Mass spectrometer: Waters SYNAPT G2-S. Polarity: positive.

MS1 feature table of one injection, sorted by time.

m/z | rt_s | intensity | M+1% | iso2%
601.518 | 684 | 4.1e2 | - | -
621.449 | 685 | 1.1e3 | 37 | 23
841.661 | 685 | 5.4e2 | - | -
483.345 | 685 | 5.1e2 | - | -
776.622 | 685 | 4.3e2 | - | -
556.443 | 685 | 4.0e2 | - | -
681.472 | 685 | 3.9e2 | - | -
486.306 | 686 | 1.0e3 | - | -
770.561 | 686 | 6.9e2 | - | -
705.544 | 686 | 4.7e2 | - | -
537.487 | 686 | 4.7e2 | - | -
721.504 | 687 | 1.3e3 | - | -
731.488 | 687 | 9.6e2 | - | -
680.481 | 687 | 8.5e2 | 70 | -
700.570 | 687 | 7.2e2 | 48 | -
814.576 | 687 | 7.1e2 | - | -
605.475 | 687 | 5.2e2 | - | -
199.180 | 687 | 4.5e2 | - | -
495.265 | 688 | 6.3e2 | - | -
551.328 | 688 | 5.6e2 | - | -
339.053 | 688 | 3.8e2 | - | -
607.391 | 689 | 1.4e3 | 53 | -
708.511 | 689 | 7.1e2 | 38 | -
723.489 | 689 | 4.7e2 | - | -
828.655 | 689 | 4.4e2 | - | -
712.606 | 689 | 4.3e2 | - | -
447.345 | 689 | 3.8e2 | - | -
814.587 | 691 | 6.2e2 | - | -
722.507 | 691 | 5.4e2 | - | -
855.678 | 691 | 5.4e2 | - | -
658.505 | 691 | 3.8e2 | - | -
620.510 | 692 | 9.4e2 | - | -
689.530 | 692 | 7.9e2 | - | -
583.406 | 692 | 4.7e2 | - | -
794.714 | 692 | 4.4e2 | 75 | -
610.186 | 692 | 4.4e2 | - | -
799.679 | 693 | 5.7e2 | - | -
748.556 | 693 | 5.0e2 | 49 | -
684.575 | 693 | 4.3e2 | - | -
405.333 | 693 | 4.2e2 | - | -
324.062 | 694 | 8.6e2 | - | -
365.135 | 694 | 6.1e2 | - | -
821.740 | 694 | 5.9e2 | 51 | -
691.485 | 694 | 5.2e2 | - | -
361.014 | 694 | 5.1e2 | - | -
792.580 | 694 | 3.9e2 | 71 | -
705.506 | 695 | 9.6e2 | - | -
577.437 | 695 | 9.0e2 | - | -
764.556 | 695 | 7.8e2 | - | -
345.040 | 695 | 7.0e2 | - | -
827.652 | 695 | 6.8e2 | - | -
499.317 | 695 | 6.6e2 | - | -
367.022 | 695 | 6.3e2 | - | -
804.653 | 695 | 6.2e2 | - | -
614.487 | 695 | 5.4e2 | - | -
731.519 | 695 | 4.5e2 | - | -
683.508 | 695 | 4.0e2 | - | -
706.507 | 696 | 7.5e2 | - | -
841.661 | 696 | 7.3e2 | - | -
484.934 | 696 | 6.2e2 | - | -
551.504 | 696 | 5.1e2 | - | -
734.536 | 696 | 4.7e2 | - | -
402.357 | 697 | 6.4e2 | - | -
898.774 | 697 | 5.4e2 | 63 | -
785.663 | 697 | 4.4e2 | - | -
556.442 | 697 | 4.3e2 | - | -
420.041 | 698 | 1.2e3 | - | -
462.392 | 698 | 6.5e2 | - | -
462.953 | 698 | 5.6e2 | - | -
870.741 | 698 | 5.3e2 | 73 | -
723.544 | 698 | 4.2e2 | - | -
866.691 | 698 | 4.0e2 | - | -
494.565 | 699 | 2.7e3 | 39 | -
424.997 | 699 | 6.0e2 | - | -
500.908 | 699 | 5.5e2 | - | -
864.681 | 699 | 5.1e2 | - | -
522.600 | 699 | 5.1e2 | - | -
1019.772 | 700 | 8.9e3 | 64 | 19
327.253 | 700 | 7.6e3 | 22 | -
1035.746 | 700 | 4.1e3 | 59 | -
323.058 | 700 | 3.7e3 | 18 | -
1038.757 | 700 | 6.8e2 | - | -
908.701 | 700 | 4.3e2 | - | -
663.457 | 701 | 8.1e2 | - | -
672.538 | 701 | 5.4e2 | - | -
702.535 | 701 | 4.1e2 | - | -
445.263 | 703 | 8.5e2 | - | -
764.559 | 703 | 6.4e2 | - | -
790.573 | 703 | 5.9e2 | 67 | -
793.596 | 703 | 5.5e2 | - | -
123.044 | 703 | 4.0e2 | - | -
816.591 | 704 | 7.1e2 | - | -
747.547 | 704 | 6.7e2 | - | -
462.293 | 704 | 4.9e2 | - | -
790.585 | 704 | 4.5e2 | - | -
291.141 | 704 | 4.0e2 | - | -
994.739 | 704 | 3.8e2 | - | -
440.970 | 705 | 5.8e2 | - | -
919.705 | 705 | 5.2e2 | - | -
720.520 | 705 | 4.7e2 | - | -
788.617 | 705 | 4.6e2 | - | -
950.704 | 705 | 3.9e2 | - | -
733.535 | 706 | 7.8e2 | - | -
527.350 | 706 | 6.5e2 | - | -
621.361 | 706 | 6.2e2 | - | -
301.074 | 706 | 5.1e2 | - | -
626.661 | 706 | 4.8e2 | - | -
921.734 | 706 | 4.7e2 | - | -
894.702 | 706 | 4.1e2 | - | -
421.044 | 706 | 3.9e2 | - | -
722.550 | 707 | 1.7e3 | 98 | -
340.085 | 707 | 7.2e2 | - | -
557.409 | 707 | 5.4e2 | - | -
639.489 | 707 | 5.1e2 | - | -
898.786 | 708 | 5.0e2 | - | -
726.622 | 708 | 4.4e2 | 69 | -
810.628 | 708 | 4.2e2 | - | -
920.741 | 709 | 7.6e2 | - | -
131.063 | 709 | 7.2e2 | - | -
484.254 | 709 | 4.3e2 | - | -
777.537 | 709 | 4.0e2 | - | -
747.553 | 710 | 7.7e2 | - | -
526.430 | 710 | 4.0e2 | - | -
906.685 | 711 | 8.9e2 | 77 | -
920.732 | 711 | 8.3e2 | - | -
382.996 | 711 | 8.0e2 | - | -
820.736 | 711 | 7.6e2 | - | -
171.149 | 711 | 6.8e2 | - | -
726.539 | 711 | 6.3e2 | - | -
842.670 | 711 | 6.2e2 | - | -
950.715 | 711 | 5.7e2 | 84 | -
790.636 | 711 | 5.5e2 | - | -
731.580 | 711 | 5.2e2 | - | -
683.514 | 711 | 5.2e2 | - | -
788.634 | 711 | 5.1e2 | - | -
801.643 | 711 | 4.9e2 | - | -
783.728 | 711 | 4.9e2 | - | -
817.589 | 711 | 4.6e2 | - | -
550.416 | 711 | 4.4e2 | - | -
787.618 | 711 | 4.4e2 | - | -
482.406 | 711 | 4.2e2 | - | -
839.653 | 711 | 4.2e2 | - | -
766.606 | 711 | 4.0e2 | - | -
823.314 | 711 | 3.9e2 | - | -
815.659 | 712 | 6.7e2 | - | -
867.686 | 712 | 6.7e2 | - | -
864.678 | 712 | 5.1e2 | - | -
891.667 | 712 | 4.9e2 | - | -
446.979 | 712 | 4.8e2 | - | -
893.686 | 712 | 4.2e2 | - | -
367.022 | 713 | 7.2e2 | - | -
439.193 | 713 | 5.9e2 | - | -
144.982 | 713 | 4.7e2 | - | -
863.640 | 713 | 3.9e2 | - | -
393.298 | 715 | 5.3e2 | - | -
728.602 | 715 | 4.2e2 | - | -
689.487 | 716 | 1.0e3 | - | -
862.666 | 716 | 7.0e2 | - | -
813.639 | 716 | 5.0e2 | - | -
638.483 | 717 | 6.1e2 | - | -
240.231 | 717 | 5.9e2 | - | -
418.265 | 717 | 3.8e2 | - | -
577.335 | 718 | 8.7e2 | - | -
782.714 | 718 | 6.2e2 | - | -
283.263 | 718 | 5.8e2 | - | -
820.649 | 718 | 5.1e2 | - | -
871.651 | 718 | 4.2e2 | - | -
640.586 | 719 | 5.7e3 | 56 | 11
792.588 | 719 | 5.9e2 | 62 | -
830.670 | 719 | 5.8e2 | - | -
627.430 | 719 | 4.2e2 | - | -
739.578 | 719 | 3.8e2 | - | -
549.408 | 720 | 7.9e2 | - | -
863.664 | 720 | 7.7e2 | - | -
920.719 | 720 | 5.3e2 | - | -
748.559 | 720 | 4.9e2 | - | -
705.501 | 721 | 5.9e2 | - | -
350.254 | 721 | 4.5e2 | - | -
722.586 | 721 | 4.1e2 | - | -
899.778 | 722 | 4.3e2 | - | -
677.511 | 722 | 3.8e2 | - | -
733.519 | 723 | 6.3e2 | - | -
614.477 | 723 | 4.7e2 | - | -
856.715 | 723 | 4.4e2 | - | -
822.664 | 723 | 4.4e2 | - | -
489.277 | 723 | 3.8e2 | - | -
610.577 | 724 | 1.3e3 | 42 | -
862.657 | 724 | 6.6e2 | 44 | -
395.167 | 724 | 5.5e2 | - | -
574.540 | 724 | 5.0e2 | - | -
865.677 | 724 | 4.9e2 | - | -
818.634 | 725 | 1.0e3 | 58 | -
841.679 | 725 | 5.6e2 | 52 | -
280.097 | 725 | 4.9e2 | - | -
705.512 | 726 | 4.7e2 | - | -
826.627 | 728 | 1.1e3 | - | -
829.666 | 728 | 1.1e3 | - | -
789.637 | 728 | 7.9e2 | - | -
855.684 | 728 | 7.6e2 | - | -
776.536 | 728 | 7.1e2 | - | -
898.777 | 728 | 7.0e2 | - | -
462.290 | 728 | 6.4e2 | - | -
780.706 | 728 | 6.2e2 | - | -
908.701 | 728 | 6.1e2 | - | -
748.553 | 728 | 5.7e2 | - | -
804.658 | 728 | 5.7e2 | - | -
834.748 | 728 | 5.7e2 | - | -
787.676 | 728 | 5.2e2 | - | -
782.571 | 728 | 4.9e2 | - | -
892.671 | 728 | 4.6e2 | - | -
846.752 | 728 | 4.3e2 | - | -
799.678 | 728 | 4.2e2 | - | -
814.693 | 728 | 4.0e2 | - | -
841.664 | 729 | 8.9e2 | - | -
817.664 | 729 | 8.7e2 | - | -
441.293 | 729 | 8.6e2 | - | -
361.366 | 729 | 8.4e2 | - | -
539.377 | 729 | 8.2e2 | - | -
720.524 | 729 | 5.3e2 | - | -
870.734 | 729 | 4.4e2 | - | -
734.538 | 729 | 4.2e2 | - | -
189.113 | 729 | 4.0e2 | - | -
733.553 | 729 | 3.9e2 | - | -
751.569 | 730 | 1.2e3 | 104 | -
505.183 | 730 | 1.0e3 | - | -
666.602 | 730 | 1.0e3 | 44 | -
304.300 | 730 | 9.5e2 | - | -
733.507 | 730 | 5.5e2 | - | -
843.679 | 730 | 5.3e2 | - | -
744.549 | 730 | 4.6e2 | - | -
594.424 | 730 | 3.8e2 | - | -
773.574 | 730 | 3.8e2 | - | -
768.704 | 731 | 6.9e2 | - | -
829.678 | 731 | 6.8e2 | - | -
830.663 | 731 | 5.5e2 | - | -
686.553 | 731 | 5.2e2 | - | -
902.731 | 731 | 4.2e2 | - | -
724.607 | 731 | 3.8e2 | - | -
776.622 | 732 | 5.3e2 | - | -
946.753 | 732 | 4.9e2 | - | -
614.486 | 732 | 3.9e2 | - | -
775.606 | 733 | 5.2e2 | - | -
774.610 | 733 | 4.9e2 | - | -
867.695 | 733 | 4.5e2 | - | -
734.530 | 733 | 4.2e2 | - | -
351.142 | 733 | 4.1e2 | - | -
561.357 | 733 | 3.8e2 | - | -
745.536 | 734 | 6.9e2 | 58 | -
775.617 | 734 | 6.2e2 | - | -
864.670 | 734 | 5.6e2 | - | -
714.588 | 734 | 5.6e2 | 72 | -
827.660 | 734 | 4.9e2 | - | -
731.520 | 734 | 4.5e2 | - | -
735.539 | 734 | 4.4e2 | - | -
665.387 | 734 | 4.4e2 | - | -
363.310 | 734 | 4.3e2 | - | -
816.589 | 734 | 4.0e2 | - | -
814.640 | 734 | 4.0e2 | - | -
866.689 | 734 | 3.9e2 | - | -
752.567 | 734 | 3.9e2 | - | -
817.654 | 735 | 5.6e2 | - | -
692.620 | 735 | 4.7e2 | - | -
691.498 | 735 | 4.6e2 | - | -
877.651 | 735 | 4.6e2 | - | -
733.572 | 735 | 3.8e2 | - | -
827.640 | 736 | 7.6e2 | - | -
683.513 | 736 | 4.7e2 | - | -
799.622 | 736 | 4.1e2 | - | -
663.456 | 737 | 1.0e3 | - | -
919.695 | 737 | 5.5e2 | - | -
726.543 | 737 | 5.4e2 | - | -
551.502 | 737 | 4.4e2 | - | -
533.309 | 738 | 6.4e2 | - | -
826.611 | 738 | 5.4e2 | - | -
647.484 | 738 | 4.7e2 | - | -
734.550 | 738 | 3.9e2 | - | -
667.560 | 739 | 6.4e2 | - | -
706.504 | 739 | 6.0e2 | - | -
813.637 | 739 | 5.8e2 | - | -
551.367 | 739 | 4.0e2 | - | -
696.649 | 740 | 2.2e3 | 54 | 15
776.534 | 740 | 6.1e2 | - | -
668.616 | 740 | 4.5e2 | - | -
692.615 | 740 | 4.3e2 | - | -
817.675 | 740 | 4.2e2 | - | -
788.893 | 740 | 4.0e2 | - | -
870.729 | 740 | 3.8e2 | - | -
876.714 | 740 | 3.8e2 | - | -
738.571 | 741 | 9.0e2 | - | -
903.733 | 741 | 5.0e2 | - | -
512.378 | 741 | 4.2e2 | - | -
354.285 | 741 | 4.1e2 | - | -
702.528 | 742 | 4.6e2 | - | -
664.456 | 742 | 4.3e2 | - | -
871.662 | 742 | 4.1e2 | - | -
187.144 | 742 | 3.9e2 | - | -
733.578 | 742 | 3.8e2 | - | -
539.383 | 744 | 1.6e3 | 37 | -
523.413 | 744 | 9.1e2 | - | -
794.721 | 744 | 8.8e2 | - | -
841.674 | 744 | 7.1e2 | - | -
796.736 | 744 | 6.3e2 | - | -
820.649 | 744 | 6.3e2 | - | -
810.571 | 744 | 5.8e2 | - | -
365.136 | 744 | 5.8e2 | - | -
818.670 | 744 | 5.5e2 | 46 | -
335.166 | 744 | 5.3e2 | - | -
788.637 | 744 | 5.3e2 | - | -
549.486 | 744 | 3.9e2 | - | -
567.386 | 744 | 3.8e2 | - | -
789.635 | 745 | 9.7e2 | - | -
782.719 | 745 | 7.9e2 | - | -
733.544 | 745 | 5.0e2 | - | -
724.610 | 745 | 4.9e2 | - | -
756.629 | 746 | 5.3e2 | 75 | -
919.716 | 746 | 4.6e2 | - | -
689.493 | 746 | 4.1e2 | - | -
884.753 | 746 | 3.8e2 | - | -
732.510 | 747 | 1.1e3 | - | -
770.565 | 747 | 3.8e2 | - | -
809.567 | 748 | 8.2e2 | - | -
793.594 | 748 | 5.6e2 | 56 | -
654.603 | 748 | 5.6e2 | 40 | -
777.545 | 748 | 4.5e2 | - | -
813.695 | 748 | 4.4e2 | - | -
351.141 | 748 | 4.3e2 | - | -
715.481 | 748 | 3.9e2 | - | -
570.597 | 749 | 2.8e3 | 44 | -
790.644 | 749 | 5.3e2 | - | -
718.561 | 749 | 4.4e2 | - | -
570.455 | 749 | 4.2e2 | - | -
313.185 | 749 | 3.9e2 | - | -
536.164 | 750 | 4.1e3 | 49 | 36
675.515 | 750 | 7.8e2 | - | -
258.279 | 750 | 6.7e2 | - | -
905.683 | 750 | 5.3e2 | - | -
793.582 | 750 | 5.1e2 | - | -
864.680 | 750 | 4.9e2 | - | -
788.647 | 750 | 4.9e2 | - | -
519.138 | 750 | 4.3e2 | - | -
902.730 | 750 | 4.1e2 | - | -
734.536 | 750 | 3.9e2 | - | -
692.492 | 751 | 5.5e2 | - | -
671.562 | 751 | 5.1e2 | - | -
788.622 | 751 | 4.7e2 | - | -
843.691 | 751 | 4.0e2 | - | -
870.739 | 752 | 5.8e2 | - | -
742.613 | 752 | 4.9e2 | - | -
696.578 | 752 | 4.4e2 | - | -
354.286 | 752 | 4.0e2 | - | -
666.637 | 753 | 7.4e2 | 64 | -
670.560 | 753 | 7.0e2 | - | -
827.623 | 753 | 5.2e2 | - | -
756.635 | 753 | 4.8e2 | - | -
615.576 | 753 | 4.6e2 | - | -
621.447 | 753 | 4.0e2 | 55 | -
743.618 | 753 | 3.8e2 | - | -
691.491 | 754 | 1.6e3 | 41 | -
395.168 | 754 | 5.7e2 | - | -
876.712 | 754 | 5.5e2 | - | -
801.691 | 754 | 4.4e2 | - | -
689.531 | 754 | 4.2e2 | - | -
813.619 | 754 | 4.1e2 | - | -
841.673 | 755 | 8.2e2 | - | -
667.453 | 755 | 6.2e2 | - | -
476.407 | 755 | 5.9e2 | - | -
898.769 | 755 | 5.0e2 | - | -
677.474 | 755 | 5.0e2 | - | -
577.445 | 755 | 4.9e2 | - | -
701.526 | 755 | 4.7e2 | - | -
742.621 | 755 | 4.5e2 | - | -
893.681 | 755 | 4.0e2 | - | -
803.640 | 756 | 6.9e2 | - | -
771.558 | 756 | 6.0e2 | - | -
337.104 | 756 | 4.2e2 | - | -
533.314 | 756 | 4.1e2 | - | -
827.635 | 756 | 4.0e2 | - | -
733.502 | 756 | 4.0e2 | - | -
778.571 | 756 | 4.0e2 | - | -
846.754 | 756 | 3.9e2 | - | -
780.586 | 757 | 6.2e2 | 137 | -
783.603 | 757 | 4.8e2 | - | -
734.536 | 757 | 4.8e2 | - | -
691.483 | 758 | 7.2e2 | - | -
801.646 | 758 | 5.9e2 | - | -
638.483 | 758 | 5.8e2 | 46 | -
739.572 | 758 | 4.3e2 | - | -
787.587 | 758 | 4.2e2 | - | -
689.481 | 760 | 1.1e3 | - | -
808.738 | 760 | 1.1e3 | - | -
429.240 | 760 | 1.1e3 | - | -
269.099 | 760 | 9.6e2 | - | -
830.672 | 760 | 7.7e2 | - | -
719.521 | 760 | 7.6e2 | - | -
834.752 | 760 | 7.1e2 | - | -
774.545 | 760 | 6.3e2 | - | -
801.634 | 760 | 6.3e2 | 68 | -
832.237 | 760 | 6.3e2 | - | -
804.654 | 760 | 5.9e2 | - | -
694.541 | 760 | 4.9e2 | - | -
